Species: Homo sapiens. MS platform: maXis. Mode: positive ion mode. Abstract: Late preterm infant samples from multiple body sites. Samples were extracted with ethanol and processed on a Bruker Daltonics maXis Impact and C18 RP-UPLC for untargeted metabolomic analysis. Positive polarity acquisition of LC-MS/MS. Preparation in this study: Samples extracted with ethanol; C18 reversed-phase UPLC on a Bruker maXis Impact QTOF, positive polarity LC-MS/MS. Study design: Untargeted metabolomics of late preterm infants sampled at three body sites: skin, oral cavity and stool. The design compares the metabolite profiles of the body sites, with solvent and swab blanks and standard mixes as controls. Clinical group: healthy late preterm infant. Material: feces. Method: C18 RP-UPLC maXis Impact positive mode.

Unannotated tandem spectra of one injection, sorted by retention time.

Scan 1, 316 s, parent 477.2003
85.0249/2,105.0330/2,121.0995/3,123.0541/2,123.0753/2,133.0976/2,135.1158/2,145.0978/2,163.0739/2,165.0914/2,180.0991/5,233.0718/2,275.1966/2,367.2335/2,474.2433/2,475.2694/21,475.3241/8,477.2014/100.

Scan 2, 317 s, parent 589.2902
122.0577/7,143.0814/2,164.0676/3,169.0984/2,179.0897/1,180.0980/100,181.1009/11,227.1375/4,301.1487/91,302.1521/20,303.1534/2,343.1586/22,344.1638/11,345.1706/2,466.2224/14,467.2274/5,587.2944/1,589.2836/1.

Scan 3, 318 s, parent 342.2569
81.0681/5,85.0271/100,93.0684/5,95.0472/4,105.0316/58,106.0360/4,107.0843/6,111.0787/6,133.0992/5,144.0977/19,145.1011/4,163.0718/64,163.1456/9,164.0761/10,181.1524/5,205.1161/7,283.1823/23,342.2561/49.

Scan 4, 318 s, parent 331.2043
83.0841/3,97.0998/5,105.0315/27,105.0681/2,106.0334/2,107.0838/4,121.0267/2,121.0984/2,123.0785/2,125.0932/7,135.0782/2,149.0567/100,150.0595/11,153.0865/3,165.0515/2,171.0984/2,180.0975/2,189.1071/3.

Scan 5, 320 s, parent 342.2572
85.0272/100,86.0308/5,95.0844/3,97.0631/2,105.0315/22,107.0829/4,109.1003/2,121.0982/4,135.1138/3,144.0992/16,157.0477/2,163.0717/19,163.1440/12,164.0761/2,181.1534/7,283.1852/18,284.1889/2,342.2578/44.

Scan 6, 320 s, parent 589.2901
120.0776/1,122.0578/8,143.0825/1,164.0668/4,166.0817/1,179.0925/1,180.0983/100,181.1019/12,227.1391/2,301.1487/95,302.1523/18,303.1518/3,343.1585/29,344.1653/18,345.1659/3,466.2257/21,467.2296/6,468.2327/1.

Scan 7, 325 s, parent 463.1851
85.0276/5,93.0710/5,96.0439/6,125.0955/4,129.0481/4,138.0509/4,144.0622/7,149.0575/5,243.0779/8,251.1314/5,276.1892/11,277.1927/5,341.1519/10,347.1059/8,389.2115/4,460.2677/4,461.2546/17,463.1861/100.

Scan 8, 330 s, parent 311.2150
81.0679/6,91.0531/7,93.0671/9,95.0836/7,105.0302/36,105.0687/9,107.0835/10,109.0995/12,119.0480/13,121.0993/10,125.0941/7,131.0825/10,133.0983/8,147.0392/6,147.1129/8,149.0565/100,157.0986/6,275.1956/12.

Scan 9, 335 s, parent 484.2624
85.0276/24,105.0671/8,119.0814/13,121.0976/7,125.0935/5,130.0835/13,133.0984/13,144.0990/17,147.1136/12,148.0928/5,149.1301/5,189.1594/16,190.1642/6,274.1061/11,394.2864/12,395.2886/6,419.1279/6,484.2636/100.

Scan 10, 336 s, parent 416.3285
85.0274/67,86.0296/4,95.0827/2,121.0987/4,135.1132/3,139.1084/2,144.0990/14,149.1296/2,157.0444/2,163.1458/2,219.2062/4,237.2167/6,255.1542/2,283.1833/2,339.2473/23,340.2508/5,414.3115/2,416.3289/100.

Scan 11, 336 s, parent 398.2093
97.1008/4,99.0452/2,105.0316/36,106.0348/2,107.0820/4,109.0986/2,125.0925/6,149.0565/100,150.0608/10,189.1080/2,197.0070/2,197.1144/5,215.0191/2,215.1231/82,216.1252/5,259.1494/10,260.1551/2,351.1794/2.

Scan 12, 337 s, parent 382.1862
79.0543/2,95.0830/2,97.1005/5,99.0784/2,105.0311/45,106.0350/4,107.0839/3,109.0982/2,125.0924/5,145.0994/2,149.0567/100,150.0602/10,189.1105/3,197.1129/4,215.1232/83,216.1264/15,259.1486/9,380.1119/2.

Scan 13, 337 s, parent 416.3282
85.0273/89,86.0306/7,95.0841/4,121.0993/4,123.1156/3,130.0618/3,135.1136/4,144.1001/15,153.1243/2,157.0455/3,188.0665/5,219.2044/3,237.2169/4,339.2477/22,340.2469/4,351.1976/2,414.3080/3,416.3289/100.

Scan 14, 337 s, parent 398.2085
83.0832/3,95.0819/3,97.1003/8,105.0321/38,123.0776/3,125.0935/7,145.0967/3,149.0564/100,150.0592/8,163.1099/4,193.1216/3,197.1125/8,215.0220/4,215.1240/78,216.1247/7,259.1479/8,353.1922/7,371.2086/3.

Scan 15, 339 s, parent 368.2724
81.0688/5,85.0273/100,86.0311/4,95.0837/8,107.0833/3,109.0991/7,119.0835/4,121.0991/3,123.1144/6,133.0981/6,144.0989/18,147.1138/3,157.0465/4,163.1438/4,189.1603/8,207.1692/4,309.2001/3,368.2723/61.

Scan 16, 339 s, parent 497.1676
89.0567/2,105.0697/2,107.0816/2,121.0962/2,125.0922/3,133.0853/2,145.0989/2,157.0798/3,163.1096/3,171.1062/2,215.1375/2,233.0720/11,295.1793/2,337.0897/2,381.0874/12,382.0933/3,495.2831/6,497.1678/100.

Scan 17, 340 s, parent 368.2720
81.0692/6,85.0274/100,86.0302/4,93.0683/3,95.0835/7,107.0836/3,109.0994/7,119.0834/3,123.1139/6,133.0976/6,137.0937/3,144.0985/13,147.1128/4,157.0475/3,163.1447/4,189.1600/9,207.1711/3,368.2732/48.

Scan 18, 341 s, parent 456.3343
95.0840/9,107.0849/5,109.0995/9,113.0685/39,114.0537/7,115.0843/12,123.1129/8,133.0970/6,149.0565/11,149.1279/5,159.0731/100,160.0753/7,245.2214/10,253.1401/6,263.2309/18,375.2920/5,421.2962/18,422.3056/6.

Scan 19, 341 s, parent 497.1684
89.0587/1,121.0598/1,133.0866/1,149.0579/2,188.0661/1,189.1107/1,233.0734/28,234.0770/6,277.0665/1,285.1168/1,305.0911/2,375.1312/1,381.0865/29,382.0906/7,383.0929/1,495.2431/1,495.2937/1,497.1681/100.

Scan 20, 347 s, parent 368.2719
81.0687/7,85.0273/86,95.0836/12,105.0323/5,109.0998/5,134.9801/20,135.1153/5,144.0986/14,147.1163/6,149.0564/6,152.9917/100,162.9759/41,180.9861/95,189.1588/6,198.9962/10,211.0879/7,366.1285/6,368.2720/49.

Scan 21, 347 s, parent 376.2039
95.0817/4,103.0523/5,105.0310/14,105.0679/9,107.0829/5,120.0782/100,121.0820/9,131.0467/7,133.0990/13,137.0583/4,146.0579/12,147.1129/22,149.0568/21,165.1254/9,166.0820/21,193.1169/18,312.1883/18,313.1928/7.

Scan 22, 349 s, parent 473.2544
70.0636/5,103.0518/5,116.0681/37,117.0717/4,119.0836/5,120.0783/100,121.0814/10,133.1005/5,147.1152/5,163.0716/3,165.1234/3,193.1181/12,240.2290/8,261.1042/3,263.1301/3,312.1905/4,330.2008/3,455.2520/5.

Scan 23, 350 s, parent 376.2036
95.0835/4,103.0520/3,105.0325/4,105.0681/4,107.0474/2,120.0782/100,121.0259/3,121.0800/8,131.0468/3,133.0969/7,147.1142/11,149.0563/9,165.1267/4,166.0826/24,175.1092/3,179.0673/3,193.1186/4,312.1924/3.

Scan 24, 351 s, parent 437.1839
85.0281/4,93.0701/4,95.0832/4,105.0311/3,109.0975/3,125.0952/8,133.0842/3,149.0568/4,187.1111/4,283.2390/3,351.1785/5,353.1917/5,365.1538/5,371.2033/7,417.3349/4,427.2650/4,435.2654/24,437.1854/100.

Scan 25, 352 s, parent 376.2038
103.0531/6,105.0318/8,105.0684/3,119.0836/3,120.0781/100,121.0250/8,121.0823/10,131.0468/3,133.0977/6,137.0552/3,147.1130/11,149.0561/11,163.0736/4,166.0820/20,179.0667/5,193.1187/5,247.0788/3,312.1867/3.

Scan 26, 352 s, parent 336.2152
93.0671/21,105.0308/33,105.0688/17,107.0831/16,149.0529/25,150.0594/18,165.0879/19,195.0994/24,215.0173/25,229.0717/18,247.0768/18,259.1643/28,276.2263/24,285.0561/23,294.2350/44,296.2551/16,336.2159/100.

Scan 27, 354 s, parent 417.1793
81.0704/5,91.0530/4,109.0996/5,119.0835/31,125.0933/10,135.0769/4,173.1154/5,414.2857/5,414.3116/7,415.2944/50,417.1795/100.

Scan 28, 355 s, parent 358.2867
85.0267/100,95.0841/10,105.0307/56,109.0994/14,121.0262/33,121.0981/17,133.0976/17,135.1146/17,144.0997/10,147.1139/14,149.1288/16,161.1282/12,163.0729/70,175.1443/11,179.0656/21,215.1770/12,299.2156/27,358.2866/60.

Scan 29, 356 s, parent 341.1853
67.0557/6,81.0691/6,91.0525/6,95.0839/8,105.0313/100,106.0343/5,109.0982/4,137.0936/5,147.1153/4,149.0566/4,151.1133/4,163.0720/81,164.0752/5,179.1040/5,341.1856/31.

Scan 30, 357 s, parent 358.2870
85.0270/100,95.0819/5,105.0319/19,109.0982/6,121.0266/18,121.0973/6,133.0962/5,135.1129/8,137.0958/4,144.0999/8,147.1136/4,161.1274/4,163.0716/31,175.1434/6,179.0667/14,197.1865/6,299.2169/20,358.2877/38.

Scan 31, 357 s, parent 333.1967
95.0836/2,97.1016/1,105.0316/29,106.0358/3,149.0565/100,150.0593/12,155.1098/1,160.9901/1,193.0790/1,197.0086/2,215.0202/1,229.0676/2,231.0860/3,247.0819/2,285.0975/1,331.1793/3,333.1991/6.

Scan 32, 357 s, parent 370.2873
85.0272/100,86.0300/6,105.0665/6,109.0996/8,113.0573/4,121.0990/8,125.0938/4,129.0723/3,135.1140/6,137.0946/4,144.0996/14,149.1284/3,191.1757/4,209.1832/6,301.1643/9,311.2123/17,368.2686/4,370.2880/67.

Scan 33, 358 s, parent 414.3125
85.0264/24,93.0682/11,95.0837/13,107.0843/13,109.0992/21,110.1037/5,121.0987/45,123.1120/6,133.1019/5,135.1135/39,144.0986/22,149.1296/11,191.1746/34,192.1801/6,209.1866/15,251.1936/7,412.2989/100,414.3127/30.

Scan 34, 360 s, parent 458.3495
95.0836/3,105.0319/5,109.0997/3,113.0685/26,114.0519/6,115.0841/7,121.0988/6,135.1142/6,149.0565/10,149.1300/3,159.0734/100,160.0763/8,247.2369/7,265.2456/10,285.2364/15,286.2409/3,423.3138/22,424.3125/6.

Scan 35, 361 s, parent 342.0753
77.0378/3,95.0474/7,105.0318/100,106.0354/7,149.0565/61,150.0599/9,150.9810/20,163.0719/15,168.9913/9,176.9965/4,194.9723/5,195.0059/8,212.9801/16,230.9902/6,238.9943/17,257.0071/3,265.0073/5,283.0207/20.

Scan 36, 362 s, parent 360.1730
85.0278/4,93.0689/4,105.0317/20,106.0383/3,107.0831/5,119.0814/3,123.0760/3,149.0566/100,150.0607/11,151.0724/3,163.0716/9,179.0688/5,201.1464/7,217.1404/6.

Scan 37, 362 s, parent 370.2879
83.0835/3,85.0274/100,86.0306/5,95.0844/3,97.0637/3,105.0317/5,107.0836/3,109.0978/4,121.0994/5,135.1135/5,144.0991/20,149.0571/23,149.1293/4,191.1757/8,209.1833/4,311.2148/16,312.2173/2,370.2874/69.

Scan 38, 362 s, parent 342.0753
77.0382/3,95.0474/7,105.0316/100,106.0352/8,149.0568/59,150.0609/7,150.9815/15,163.0718/16,168.9914/8,176.9950/4,194.9700/4,195.0064/9,212.9799/20,220.9841/3,230.9902/6,238.9941/20,265.0082/5,283.0207/19.

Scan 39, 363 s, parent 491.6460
105.0315/40,106.0354/3,149.0567/63,150.0597/7,178.9983/4,197.0085/7,215.0179/11,267.0492/6,273.0714/3,285.0585/10,334.0898/100,335.0927/12,345.0581/3,371.0727/12,372.0763/3,389.0828/10,475.0968/28,476.1006/8.

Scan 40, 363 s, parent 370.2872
83.0832/2,85.0272/100,86.0301/4,95.0833/3,97.0638/2,105.0314/9,107.0828/3,109.0987/4,121.0977/6,135.1139/5,144.0985/21,149.0569/27,149.1278/2,191.1761/8,209.1854/4,311.2150/14,312.2201/2,370.2874/53.

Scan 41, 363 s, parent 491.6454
105.0314/39,106.0348/4,149.0564/62,150.0598/7,178.9973/4,197.0079/6,215.0178/11,267.0477/6,273.0721/3,285.0585/9,334.0894/100,335.0924/13,345.0568/3,371.0723/12,372.0757/3,389.0818/10,475.0965/28,476.1002/8.

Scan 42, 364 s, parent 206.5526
77.0381/21,95.0482/25,105.0319/100,106.0435/6,116.9985/8,150.9814/17,160.9869/19,178.9974/47,197.0086/53.

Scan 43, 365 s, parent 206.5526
77.0360/24,95.0477/23,105.0324/100,106.0359/6,116.9984/11,150.9786/10,160.9868/22,168.9978/5,178.9980/45,197.0078/96.

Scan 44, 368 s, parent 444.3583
81.0689/2,85.0271/52,95.0842/3,97.1007/3,109.0985/2,135.1147/2,144.0991/12,149.0553/3,265.2456/4,269.1656/2,283.1841/3,355.2127/3,367.2772/11,368.2759/2,373.2193/8,441.1779/6,442.1822/8,444.3586/100.

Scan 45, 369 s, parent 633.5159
149.0564/100,150.0592/11,151.1097/8,179.1392/7,245.2205/22,263.2299/22,279.2227/19,280.2259/8,281.2415/38,297.2368/7,299.2511/34,317.1340/7,317.1588/8,319.1822/7,321.1976/7,323.1795/9,337.0959/76,338.0988/15.

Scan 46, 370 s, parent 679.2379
337.0314/1,337.0971/54,337.2282/1,338.1003/10,339.1019/2,363.2046/2,365.1277/100,365.2227/2,366.1308/21,367.1303/4,367.2007/2,367.2350/3,369.1671/1,383.1713/2,387.0625/1,677.3318/1,677.4270/3.

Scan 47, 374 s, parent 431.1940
105.0323/10,118.0810/3,133.0977/4,149.0558/3,163.0724/4,215.0166/5,263.0369/5,271.0720/6,309.1598/6,373.2159/14,431.1950/100.

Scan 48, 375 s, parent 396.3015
81.0693/4,83.0855/5,85.0270/100,86.0295/5,95.0837/12,109.0987/4,119.0827/5,133.0952/5,137.0952/4,144.0987/18,147.1139/7,149.0567/4,217.1906/8,277.0976/5,355.2079/10,373.2162/10,391.2267/4,396.3005/87.

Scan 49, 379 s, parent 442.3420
81.0677/12,85.0277/29,107.0850/8,119.0832/10,123.1145/11,133.0991/13,141.1239/22,144.0976/19,152.9907/12,180.9865/16,229.0701/11,247.0799/13,253.2439/20,263.2296/7,299.2471/18,353.1861/9,371.1985/9,442.3426/100.

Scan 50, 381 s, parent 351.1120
81.0302/8,93.0674/6,95.0477/6,105.0327/7,105.0686/6,107.0833/7,131.0804/5,133.0975/6,149.0567/7,151.1084/16,179.1389/7,277.2091/7,285.0611/6,311.1890/5,329.1888/6,351.1119/100.

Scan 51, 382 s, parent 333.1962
83.0814/1,95.0841/1,97.1002/1,105.0310/25,106.0342/2,109.0621/1,119.0481/1,149.0560/100,150.0589/15,151.0600/1,163.0700/1,178.9997/2,197.0089/2,215.0199/2,285.0592/1.

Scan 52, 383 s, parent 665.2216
333.1985/1,335.2124/2,337.0968/80,337.2300/2,337.2622/1,338.1006/20,339.1038/2,349.1627/1,351.1121/100,352.1157/27,353.1221/3,353.1920/1,369.1853/2,371.2047/2,663.3455/1,663.4069/2.

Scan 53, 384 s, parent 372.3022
81.0325/2,81.0689/4,85.0272/100,86.0284/3,95.0473/2,95.0834/3,109.0976/2,123.1141/2,125.0947/2,133.0986/3,144.0983/15,149.0558/5,151.1081/4,152.1127/3,211.1995/5,313.2290/16,314.2345/3,372.3024/61.

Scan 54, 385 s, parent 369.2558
81.0325/19,81.0687/18,85.0270/100,91.0526/11,93.0686/12,95.0471/15,95.0837/14,105.0672/15,107.0833/14,109.0992/15,133.0995/22,144.0976/22,147.1142/13,151.1086/60,165.1233/23,249.2164/14,277.2084/37,313.2307/14.

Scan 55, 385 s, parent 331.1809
81.0698/1,105.0317/32,119.0453/9,149.0560/100,150.0583/11,163.0718/13,193.1190/2,197.0119/1,215.0180/2,331.1822/10.

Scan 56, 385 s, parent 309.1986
71.0850/2,81.0330/2,99.0786/2,123.0420/15,124.0452/2,125.0929/2,143.0819/2,150.0878/2,150.1245/2,151.0729/2,151.1075/2,165.0845/2,179.1023/7,180.1094/2,193.1179/100,194.1209/11,195.1237/3,207.1335/2.

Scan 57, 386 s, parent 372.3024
85.0272/100,85.1005/2,86.0311/3,93.0678/2,95.0826/2,105.0346/2,107.0836/2,121.0966/2,123.1161/3,125.0932/3,144.0982/13,149.0581/7,151.1094/3,211.1995/5,235.1628/2,313.2294/15,314.2285/2,372.3031/59.

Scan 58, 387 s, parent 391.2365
105.0303/5,149.0569/7,387.1443/4,391.2368/100.

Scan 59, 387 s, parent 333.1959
105.0317/26,105.0690/1,109.1006/1,149.0564/100,150.0603/11,197.0066/2,215.0180/2,311.1721/1,331.1797/11,333.1967/8.

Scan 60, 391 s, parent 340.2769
93.0702/10,95.0840/8,105.0308/100,121.0988/7,131.0828/6,137.0556/16,138.9736/8,154.9388/6,163.0719/65,223.0682/9,337.0969/5,338.1002/33,338.2212/6.
